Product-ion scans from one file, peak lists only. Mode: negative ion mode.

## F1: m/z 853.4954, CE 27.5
{"mz_array": [71.0126, 89.0231, 96.9588, 97.0647, 101.0233, 111.0806, 125.0965, 169.1226, 185.1176, 191.1434, 197.1177, 209.1177, 211.1336, 227.1280, 245.1907, 253.0923, 263.2014, 289.1812, 291.1969, 293.2125, 307.1915, 309.2072], "intensity_array": [13.4, 10.1, 14.5, 7.9, 9.9, 18.7, 11.2, 7.4, 10.7, 12.0, 100.0, 27.0, 15.5, 10.4, 16.4, 29.0, 12.0, 57.2, 30.7, 12.6, 43.5, 69.8]}

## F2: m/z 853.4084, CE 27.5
{"mz_array": [71.0126, 79.9563, 85.0284, 87.0074, 89.0233, 96.9590, 101.0232, 113.0232, 123.0080, 125.0233, 151.1119, 169.0133, 169.1226, 209.1179, 211.1337, 213.1135, 299.9902, 300.9987, 397.1339, 821.3812, 822.3842, 853.3968], "intensity_array": [32.2, 7.6, 6.1, 6.6, 15.2, 16.5, 14.0, 8.1, 7.2, 21.8, 10.5, 30.7, 66.7, 56.2, 13.6, 10.3, 6.6, 12.5, 6.4, 100.0, 13.0, 23.1]}

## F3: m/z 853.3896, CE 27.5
{"mz_array": [78.9578, 96.9589], "intensity_array": [4.9, 100.0]}

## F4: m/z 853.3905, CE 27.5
{"mz_array": [78.9578, 96.9589], "intensity_array": [5.8, 100.0]}

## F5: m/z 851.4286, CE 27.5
{"mz_array": [59.0126, 61.9870, 71.0125, 80.9639, 87.0078, 89.0229, 95.0126, 96.9593, 101.0231, 107.0127, 113.0237, 123.0077, 125.0234, 166.9976, 169.0133, 209.1178, 211.1332, 227.1273, 300.9991, 379.1253, 397.1354, 415.1456], "intensity_array": [12.7, 100.0, 21.1, 11.9, 6.6, 12.4, 6.2, 7.3, 12.7, 12.6, 7.2, 12.4, 33.3, 11.8, 47.0, 76.1, 79.3, 16.0, 25.1, 7.8, 34.6, 9.3]}

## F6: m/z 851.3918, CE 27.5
{"mz_array": [59.0125, 71.0126, 73.0282, 83.0489, 85.0282, 87.0076, 89.0232, 101.0233, 109.0649, 113.0232, 125.0233, 163.1122, 171.1018, 179.0553, 201.1125, 207.1021, 209.1177, 225.1128, 227.1285, 235.0819, 397.1349, 415.1462], "intensity_array": [19.9, 67.8, 7.2, 6.5, 6.2, 6.7, 14.4, 14.2, 5.0, 8.9, 9.4, 9.4, 33.6, 5.1, 22.8, 13.8, 100.0, 31.4, 12.5, 5.0, 27.7, 9.1]}

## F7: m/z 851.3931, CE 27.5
{"mz_array": [59.0125, 61.9870, 71.0126, 79.9561, 80.9639, 89.0232, 96.9589, 101.0231, 113.0233, 125.0234, 169.0135, 171.1017, 201.1129, 207.1025, 209.1177, 225.1130, 227.1281, 300.9997, 397.1351, 851.3997], "intensity_array": [12.1, 100.0, 33.5, 5.5, 4.1, 9.0, 36.8, 6.5, 4.3, 9.5, 9.1, 16.6, 11.7, 9.2, 50.7, 15.2, 6.4, 4.6, 13.1, 5.6]}

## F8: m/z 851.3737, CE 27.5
{"mz_array": [61.9870, 96.9589], "intensity_array": [8.3, 100.0]}

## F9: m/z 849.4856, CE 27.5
{"mz_array": [59.0125, 69.0333, 71.0125, 72.9919, 73.0282, 85.0283, 87.0075, 89.0231, 97.0282, 97.0647, 101.0233, 113.0232, 119.0337, 151.1118, 169.1225, 213.1130, 255.2326, 256.2364, 397.1349, 849.4857], "intensity_array": [16.4, 2.4, 15.4, 3.1, 2.4, 4.9, 3.1, 10.8, 2.3, 3.8, 10.2, 4.5, 2.9, 12.5, 44.7, 5.9, 50.3, 3.6, 5.2, 100.0]}

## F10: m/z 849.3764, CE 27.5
{"mz_array": [59.0125, 69.0333, 71.0126, 75.0074, 83.0492, 85.0282, 89.0230, 101.0233, 113.0236, 125.0234, 161.0966, 163.1119, 169.0136, 175.0239, 179.1069, 197.1178, 209.1177, 227.1281, 241.1071, 300.9978, 397.1353, 849.3766], "intensity_array": [18.9, 6.6, 19.2, 3.7, 7.6, 5.9, 9.6, 10.5, 4.7, 7.3, 4.5, 5.6, 7.4, 6.4, 7.6, 41.9, 77.0, 6.0, 4.6, 4.3, 3.9, 100.0]}

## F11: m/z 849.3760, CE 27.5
{"mz_array": [59.0125, 71.0126, 83.0489, 85.0283, 89.0231, 101.0232, 111.0440, 113.0234, 125.0233, 171.1018, 179.1067, 205.0863, 209.1177, 210.1215, 223.0972, 225.1127, 227.1284, 397.1351, 415.1463, 813.3486, 831.3655, 849.3762], "intensity_array": [20.6, 27.4, 7.3, 7.7, 15.9, 10.9, 8.5, 8.0, 7.5, 28.9, 6.9, 6.2, 100.0, 7.6, 33.9, 5.5, 16.2, 31.5, 8.4, 5.6, 9.0, 9.6]}

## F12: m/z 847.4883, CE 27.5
{"mz_array": [71.0126, 78.9847, 79.9560, 80.9639, 85.0284, 87.0075, 94.9796, 125.0235, 134.9746, 148.9907, 152.9857, 164.9855, 225.0068, 847.4870], "intensity_array": [8.9, 7.8, 20.7, 98.5, 4.7, 5.2, 22.2, 4.2, 6.5, 8.1, 8.3, 12.8, 18.5, 100.0]}

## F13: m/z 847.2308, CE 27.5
{"mz_array": [123.0078, 125.0236, 151.0028, 169.0133, 178.9978, 243.0301, 255.0296, 271.0247, 300.0275, 300.9993, 301.0349, 302.0392, 413.1452, 414.1504, 433.0774, 434.0823], "intensity_array": [7.3, 6.6, 13.8, 9.9, 4.7, 4.7, 14.5, 30.5, 64.6, 4.1, 55.1, 4.9, 55.9, 6.5, 100.0, 10.0]}

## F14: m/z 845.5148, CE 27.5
{"mz_array": [61.9870, 782.5193], "intensity_array": [100.0, 4.7]}

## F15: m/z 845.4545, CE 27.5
{"mz_array": [59.0125, 61.9870, 71.0125, 88.9868, 89.0233, 97.0647, 101.0233, 125.0234, 125.0962, 169.0134, 187.0968, 277.2171, 585.2413, 782.5193, 845.4542], "intensity_array": [6.9, 100.0, 7.8, 6.2, 5.0, 7.4, 5.5, 5.1, 51.9, 8.0, 34.0, 5.8, 4.7, 4.8, 47.7]}

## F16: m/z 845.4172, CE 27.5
{"mz_array": [60.9918, 88.9868, 89.0232, 169.0135], "intensity_array": [16.7, 100.0, 6.3, 6.2]}

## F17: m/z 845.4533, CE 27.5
{"mz_array": [60.9918, 88.0028, 88.9868, 89.0231, 209.1179, 255.2329], "intensity_array": [17.7, 4.0, 100.0, 24.2, 10.6, 4.6]}

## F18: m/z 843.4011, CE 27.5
{"mz_array": [60.9918, 88.9867, 89.0230], "intensity_array": [17.3, 100.0, 4.1]}

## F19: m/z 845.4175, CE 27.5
{"mz_array": [60.9918, 88.9868, 89.0231], "intensity_array": [17.7, 100.0, 5.9]}

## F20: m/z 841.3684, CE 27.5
{"mz_array": [99.9246, 116.9274, 117.0181, 117.9275], "intensity_array": [10.5, 100.0, 4.4, 4.7]}

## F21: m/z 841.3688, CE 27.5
{"mz_array": [99.9246, 116.9275, 117.0182], "intensity_array": [12.2, 100.0, 4.3]}

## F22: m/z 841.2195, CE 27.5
{"mz_array": [300.9989, 302.0024], "intensity_array": [100.0, 6.4]}

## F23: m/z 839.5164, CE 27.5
{"mz_array": [59.0125, 71.0125, 85.0282, 96.9590, 101.0232, 125.0233, 169.0136, 171.1019, 195.1386, 211.1333, 223.1336, 229.1439, 235.0820, 253.0926, 275.2012, 291.1971, 293.2123, 294.2157, 300.9990, 309.2078, 327.2176, 328.2204], "intensity_array": [6.5, 8.6, 5.1, 7.5, 6.2, 9.0, 11.3, 11.3, 7.9, 15.4, 5.3, 10.4, 6.4, 30.0, 5.2, 4.8, 100.0, 8.2, 9.0, 6.2, 69.6, 5.7]}

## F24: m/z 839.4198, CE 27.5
{"mz_array": [71.0125, 78.9580, 82.9529, 96.9590, 113.0236, 121.0285, 123.0076, 125.0235, 165.0186, 169.0133, 171.1019, 207.1014, 209.1174, 211.1339, 225.1133, 227.1287, 253.0920, 289.1813, 291.1962, 300.9985, 307.1907, 309.2077], "intensity_array": [16.0, 7.6, 10.4, 18.9, 7.8, 16.5, 7.1, 12.3, 10.4, 20.4, 10.8, 10.1, 100.0, 12.2, 10.6, 21.8, 24.7, 20.5, 7.3, 9.4, 31.5, 21.8]}

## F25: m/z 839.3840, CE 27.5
{"mz_array": [59.0125, 61.9870, 71.0126, 82.9527, 89.0232, 96.9591, 101.0234, 113.0234, 125.0233, 169.0136, 183.1384, 209.1182, 211.1336, 212.1365, 300.9995, 379.1237, 397.1351, 591.2637, 609.2765, 803.4106, 839.3836], "intensity_array": [12.0, 7.4, 9.7, 8.2, 8.7, 5.2, 5.2, 5.2, 9.1, 10.5, 4.2, 5.8, 100.0, 5.0, 5.3, 6.6, 29.0, 14.2, 15.3, 6.4, 19.2]}

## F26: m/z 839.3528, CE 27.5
{"mz_array": [99.9246, 116.9275, 117.9275], "intensity_array": [12.1, 100.0, 4.7]}

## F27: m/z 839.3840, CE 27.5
{"mz_array": [59.0125, 61.9870, 71.0126, 82.9527, 89.0232, 96.9591, 101.0234, 113.0234, 125.0233, 169.0136, 183.1384, 209.1182, 211.1336, 212.1365, 300.9995, 379.1237, 397.1351, 591.2637, 609.2765, 803.4106, 839.3836], "intensity_array": [12.0, 7.4, 9.7, 8.2, 8.7, 5.2, 5.2, 5.2, 9.1, 10.5, 4.2, 5.8, 100.0, 5.0, 5.3, 6.6, 29.0, 14.2, 15.3, 6.4, 19.2]}

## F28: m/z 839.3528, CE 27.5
{"mz_array": [99.9246, 116.9275, 117.9275], "intensity_array": [11.5, 100.0, 4.3]}

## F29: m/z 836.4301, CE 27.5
{"mz_array": [61.9870], "intensity_array": [100.0]}

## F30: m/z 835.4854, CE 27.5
{"mz_array": [59.0125, 61.9870, 71.0126, 80.9640, 96.9588, 101.0232, 111.0804, 125.0958, 163.1117, 191.1436, 197.1175, 209.1176, 211.1335, 245.1907, 253.0928, 263.2023, 277.2175, 279.2324, 289.1810, 291.1966, 307.1913, 309.2068], "intensity_array": [19.6, 20.2, 15.7, 8.8, 29.5, 12.8, 19.2, 9.5, 10.0, 11.7, 90.0, 32.1, 18.5, 17.6, 38.7, 12.3, 17.8, 11.5, 100.0, 37.7, 90.3, 94.3]}

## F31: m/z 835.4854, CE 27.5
{"mz_array": [59.0125, 61.9870, 71.0126, 80.9640, 96.9588, 101.0232, 111.0804, 125.0958, 163.1117, 191.1436, 197.1175, 209.1176, 211.1335, 245.1907, 253.0928, 263.2023, 277.2175, 279.2324, 289.1810, 291.1966, 307.1913, 309.2068], "intensity_array": [19.6, 20.2, 15.7, 8.8, 29.5, 12.8, 19.2, 9.5, 10.0, 11.7, 90.0, 32.1, 18.5, 17.6, 38.7, 12.3, 17.8, 11.5, 100.0, 37.7, 90.3, 94.3]}

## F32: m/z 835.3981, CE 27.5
{"mz_array": [59.0125, 61.9871, 71.0126, 79.9561, 80.9640, 89.0232, 101.0232, 113.0232, 125.0235, 163.1121, 169.0134, 171.1019, 199.1329, 201.1129, 207.1022, 209.1177, 211.1334, 225.1128, 227.1285, 397.1353, 817.3864, 835.3909], "intensity_array": [26.2, 40.0, 100.0, 14.2, 13.8, 20.6, 20.5, 11.0, 15.4, 10.4, 15.8, 15.2, 12.7, 17.3, 24.6, 56.2, 64.4, 33.5, 36.0, 30.1, 12.9, 18.7]}

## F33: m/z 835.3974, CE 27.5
{"mz_array": [59.0125, 71.0125, 83.0489, 89.0232, 101.0232, 113.0233, 163.1120, 209.1177, 210.1210, 227.1284, 397.1347, 415.1456], "intensity_array": [10.1, 8.9, 5.5, 7.3, 6.1, 4.0, 4.5, 100.0, 5.0, 14.5, 16.9, 4.8]}

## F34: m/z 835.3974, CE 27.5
{"mz_array": [59.0125, 71.0126, 83.0490, 89.0232, 101.0233, 163.1122, 209.1178, 210.1212, 227.1286, 397.1350, 415.1456], "intensity_array": [10.1, 8.2, 5.3, 8.3, 5.9, 4.2, 100.0, 4.5, 13.1, 16.8, 5.3]}

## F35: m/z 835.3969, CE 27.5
{"mz_array": [59.0125, 61.9871, 71.0126, 80.9640, 89.0232, 101.0232, 113.0234, 125.0235, 169.0135, 171.1017, 199.1332, 201.1126, 207.1022, 209.1179, 211.1335, 225.1125, 227.1285, 300.9995, 397.1357, 415.1439, 817.3876, 835.3970], "intensity_array": [27.7, 45.4, 100.0, 11.7, 20.7, 18.0, 11.2, 19.2, 17.8, 13.8, 18.6, 13.0, 23.2, 49.4, 69.5, 25.2, 36.6, 9.0, 33.8, 9.7, 12.8, 18.8]}

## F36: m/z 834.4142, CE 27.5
{"mz_array": [61.9870], "intensity_array": [100.0]}

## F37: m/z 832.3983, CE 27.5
{"mz_array": [61.9870], "intensity_array": [100.0]}

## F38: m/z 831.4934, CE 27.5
{"mz_array": [71.0126, 78.9845, 79.9561, 80.9639, 94.9795, 106.9794, 122.9746, 125.0238, 134.9744, 148.9908, 152.9854, 164.9855, 206.9967, 225.0070, 831.4933], "intensity_array": [5.8, 7.2, 32.3, 78.4, 15.4, 3.7, 4.4, 3.2, 6.9, 7.6, 6.0, 12.4, 4.2, 22.7, 100.0]}

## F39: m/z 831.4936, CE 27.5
{"mz_array": [70.8992, 70.9026, 71.0124, 78.9847, 79.9560, 80.9639, 94.9793, 122.9745, 125.0232, 134.9751, 148.9903, 152.9853, 164.9854, 206.9936, 225.0075, 510.3109, 711.4244, 831.4930], "intensity_array": [6.5, 4.9, 8.5, 7.6, 31.4, 83.4, 18.7, 6.4, 6.1, 6.7, 9.0, 6.2, 16.1, 3.5, 20.7, 3.7, 3.6, 100.0]}

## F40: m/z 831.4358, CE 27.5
{"mz_array": [59.0125, 61.9870, 71.0126, 75.0074, 78.9577, 96.9685, 97.0280, 152.9948, 169.0137, 171.1024, 207.1022, 209.1180, 211.1335, 223.0968, 225.1134, 241.0101, 255.2337, 277.2176, 291.1971, 300.9994, 309.2084, 633.4022], "intensity_array": [18.0, 67.5, 21.1, 47.6, 100.0, 20.8, 10.2, 16.3, 18.9, 17.2, 18.7, 18.9, 20.0, 10.5, 15.9, 10.3, 23.0, 11.2, 14.2, 13.6, 15.0, 33.7]}

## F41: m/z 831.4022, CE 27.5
{"mz_array": [59.0125, 71.0125, 83.0490, 87.0075, 89.0232, 101.0232, 113.0233, 119.0340, 125.0231, 161.0448, 163.1121, 179.0552, 195.1384, 205.1228, 209.1177, 223.1335, 227.1284, 235.0817, 397.1349, 415.1458, 621.2770], "intensity_array": [19.6, 18.0, 5.8, 4.2, 15.7, 12.8, 6.7, 4.7, 5.0, 4.0, 4.7, 4.3, 9.3, 6.7, 100.0, 70.8, 16.2, 4.2, 37.4, 9.4, 5.1]}

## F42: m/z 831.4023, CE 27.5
{"mz_array": [59.0125, 61.9870, 71.0125, 83.0490, 85.0281, 89.0232, 101.0232, 113.0233, 125.0233, 163.1117, 179.0550, 195.1382, 205.1230, 209.1177, 210.1214, 223.1335, 227.1284, 379.1248, 397.1350, 415.1459], "intensity_array": [17.5, 4.4, 15.3, 6.1, 4.0, 12.2, 10.6, 7.0, 5.9, 4.8, 4.6, 5.3, 6.0, 100.0, 4.7, 55.7, 14.4, 4.6, 35.1, 10.6]}

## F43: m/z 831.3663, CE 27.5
{"mz_array": [59.0125, 71.0125, 89.0232, 97.0284, 101.0234, 109.0647, 113.0235, 125.0233, 125.0961, 163.1120, 187.0963, 207.1021, 209.1175, 225.1128, 397.1381, 415.2125, 769.3299, 787.3408, 795.3447, 813.3549, 814.3572, 831.3634], "intensity_array": [58.1, 49.9, 30.1, 21.7, 25.5, 42.0, 16.5, 15.4, 29.5, 23.1, 14.4, 89.3, 38.6, 46.3, 15.5, 20.5, 19.2, 37.7, 13.4, 100.0, 18.9, 47.4]}

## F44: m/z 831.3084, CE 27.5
{"mz_array": [107.0128, 123.0078, 125.0234, 151.0029, 169.0135, 307.0823, 523.2184, 524.2224], "intensity_array": [5.7, 12.0, 18.1, 9.0, 24.1, 19.1, 100.0, 11.3]}

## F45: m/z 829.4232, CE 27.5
{"mz_array": [60.9918, 72.9918, 88.9868, 89.0232], "intensity_array": [19.8, 8.4, 100.0, 4.2]}

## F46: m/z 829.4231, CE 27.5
{"mz_array": [60.9918, 72.9917, 88.9868, 89.0232], "intensity_array": [17.4, 5.4, 100.0, 5.0]}

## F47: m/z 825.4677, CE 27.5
{"mz_array": [71.0126, 78.9847, 79.9560, 80.9639, 85.0282, 94.9797, 106.9802, 122.9750, 134.9746, 148.9906, 152.9855, 164.9854, 225.0072, 825.4672], "intensity_array": [10.7, 7.5, 15.7, 100.0, 4.7, 24.0, 4.0, 4.5, 8.6, 9.5, 8.6, 18.7, 28.2, 99.9]}

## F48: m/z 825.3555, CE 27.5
{"mz_array": [71.0125, 107.0126, 111.0077, 123.0078, 124.0157, 125.0235, 127.0026, 136.9870, 139.0028, 140.0106, 151.0027, 166.9982, 168.0057, 169.0134, 209.1177, 299.1291, 301.0348, 317.1393, 361.1298, 571.2384, 615.2281, 825.3553], "intensity_array": [7.3, 7.9, 25.0, 24.8, 11.9, 19.4, 11.7, 14.6, 26.1, 38.8, 19.2, 10.4, 25.8, 16.9, 29.4, 7.1, 43.4, 17.1, 10.3, 7.5, 17.2, 100.0]}

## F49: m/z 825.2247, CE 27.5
{"mz_array": [95.0128, 107.0128, 123.0078, 125.0234, 168.0058, 169.0134, 193.0135, 211.0242, 271.0459, 313.0560, 465.0681, 483.0775, 635.0895, 673.2151, 825.2242], "intensity_array": [4.7, 9.1, 13.1, 75.9, 6.0, 100.0, 4.1, 15.9, 9.0, 12.1, 12.2, 4.0, 7.7, 12.1, 36.6]}

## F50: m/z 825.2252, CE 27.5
{"mz_array": [300.9990, 302.0019], "intensity_array": [100.0, 5.5]}

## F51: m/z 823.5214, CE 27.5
{"mz_array": [59.0125, 71.0125, 85.0283, 89.0231, 101.0232, 161.0445, 171.1018, 211.1334, 229.1442, 235.0819, 253.0926, 277.2172, 278.2206, 291.1964, 309.2070, 327.2176, 328.2213], "intensity_array": [7.5, 6.8, 7.0, 4.8, 6.7, 4.3, 15.7, 13.5, 8.7, 16.2, 26.4, 100.0, 8.0, 4.8, 14.1, 77.4, 5.8]}

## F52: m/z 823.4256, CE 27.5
{"mz_array": [59.0124, 61.9870, 71.0125, 96.9588, 101.0234, 116.9271, 125.0234, 131.0341, 169.0129, 171.1031, 197.1175, 207.1024, 209.1178, 211.1337, 225.1131, 227.1286, 235.0823, 253.0922, 291.1970, 309.2068, 445.2084, 823.4221], "intensity_array": [12.7, 19.7, 14.7, 11.2, 10.6, 21.5, 17.3, 9.9, 26.6, 10.6, 17.3, 16.9, 100.0, 10.6, 14.2, 25.3, 9.7, 23.5, 16.5, 57.2, 13.9, 33.0]}

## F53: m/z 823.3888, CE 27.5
{"mz_array": [59.0125, 61.9869, 71.0125, 82.9529, 83.0240, 125.0232, 163.1120, 169.0134, 171.1020, 199.0975, 207.1024, 209.1177, 210.1212, 211.1342, 225.1128, 227.1281, 235.0814, 253.0925, 300.9992], "intensity_array": [8.4, 6.7, 25.5, 62.8, 5.8, 13.1, 7.3, 11.1, 8.3, 7.0, 9.5, 100.0, 5.4, 5.9, 12.1, 19.8, 4.0, 11.6, 4.2]}

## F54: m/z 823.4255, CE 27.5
{"mz_array": [59.0125, 61.9870, 96.9590, 99.1235, 116.9274, 123.0080, 125.0236, 169.0133, 171.1017, 197.1182, 207.1024, 209.1175, 211.1344, 225.1125, 227.1282, 253.0941, 291.1971, 301.0002, 307.1909, 309.2075, 624.4713, 823.4194], "intensity_array": [17.4, 20.2, 11.4, 11.3, 19.1, 10.4, 16.1, 34.9, 12.1, 14.2, 12.3, 100.0, 12.1, 11.3, 22.2, 18.0, 21.2, 14.7, 16.0, 63.8, 10.6, 48.5]}

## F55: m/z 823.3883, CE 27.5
{"mz_array": [59.0126, 71.0125, 96.9588, 97.0280, 101.0233, 109.0647, 125.0960, 163.1121, 169.0133, 171.1018, 185.1175, 197.1175, 205.0865, 207.1022, 209.1174, 223.0976, 225.1130, 253.0923, 289.1815, 291.1971, 307.1916, 309.2071], "intensity_array": [27.4, 91.9, 25.4, 18.7, 21.1, 46.4, 23.1, 31.9, 14.6, 30.3, 14.7, 21.2, 27.1, 100.0, 63.7, 48.9, 58.6, 26.2, 32.5, 38.2, 16.0, 34.2]}

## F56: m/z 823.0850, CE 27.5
{"mz_array": [95.0126, 111.0075, 123.0079, 125.0238, 139.0028, 141.0185, 163.0027, 166.9980, 169.0133, 173.0233, 182.9928, 184.0004, 185.0087, 209.0081, 225.0034, 229.0139, 245.0088, 273.0040, 299.9900, 300.9984, 316.9928, 463.0529], "intensity_array": [38.8, 38.8, 48.4, 40.7, 54.1, 52.4, 24.4, 93.3, 29.5, 16.0, 21.3, 15.8, 76.7, 22.3, 16.9, 16.5, 25.4, 21.7, 22.5, 100.0, 56.4, 62.8]}

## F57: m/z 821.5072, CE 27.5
{"mz_array": [59.0126, 61.9870, 71.0125, 78.9578, 80.9156, 80.9639, 82.9596, 96.9589, 101.0230, 111.0803, 195.1387, 197.1177, 211.1335, 253.0925, 275.2015, 279.2332, 280.2364, 291.1968, 293.2122, 294.2152, 309.2070, 310.2115], "intensity_array": [8.5, 19.7, 10.3, 6.5, 5.8, 17.6, 5.6, 14.3, 6.9, 9.7, 8.1, 46.2, 7.7, 35.7, 7.6, 14.1, 8.6, 18.6, 100.0, 8.0, 75.0, 5.7]}

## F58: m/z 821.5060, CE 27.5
{"mz_array": [59.0125, 61.9870, 71.0125, 80.9639, 89.0232, 96.9590, 101.0232, 111.0804, 171.1018, 195.1384, 197.1177, 211.1334, 223.1338, 253.0924, 275.2016, 277.2170, 291.1966, 293.2122, 294.2157, 309.2072, 310.2099], "intensity_array": [6.7, 34.1, 7.1, 8.2, 4.8, 8.7, 5.6, 8.9, 4.4, 7.6, 44.8, 8.1, 6.2, 30.4, 9.2, 4.7, 24.1, 100.0, 8.2, 58.4, 4.4]}

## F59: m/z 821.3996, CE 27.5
{"mz_array": [78.9578, 96.9589], "intensity_array": [5.6, 100.0]}

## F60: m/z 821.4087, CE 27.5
{"mz_array": [59.0124, 61.9870, 71.0126, 78.9576, 80.9641, 85.0276, 96.9590, 107.0127, 125.0233, 145.0506, 169.0132, 171.1007, 207.1027, 209.1181, 223.1326, 227.1290, 293.2131, 300.9994, 307.1919, 335.3429, 447.7287, 821.4014], "intensity_array": [29.8, 100.0, 22.2, 49.4, 33.5, 10.4, 15.8, 12.7, 42.1, 13.0, 55.4, 13.3, 11.4, 69.6, 10.1, 17.6, 21.8, 16.2, 11.2, 12.7, 11.5, 42.5]}

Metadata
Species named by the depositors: Triadica sebifera
Acquired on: Q Exactive
Study: Reference metabolome of Triadica sebifera, several tissues, redundant spectra removed
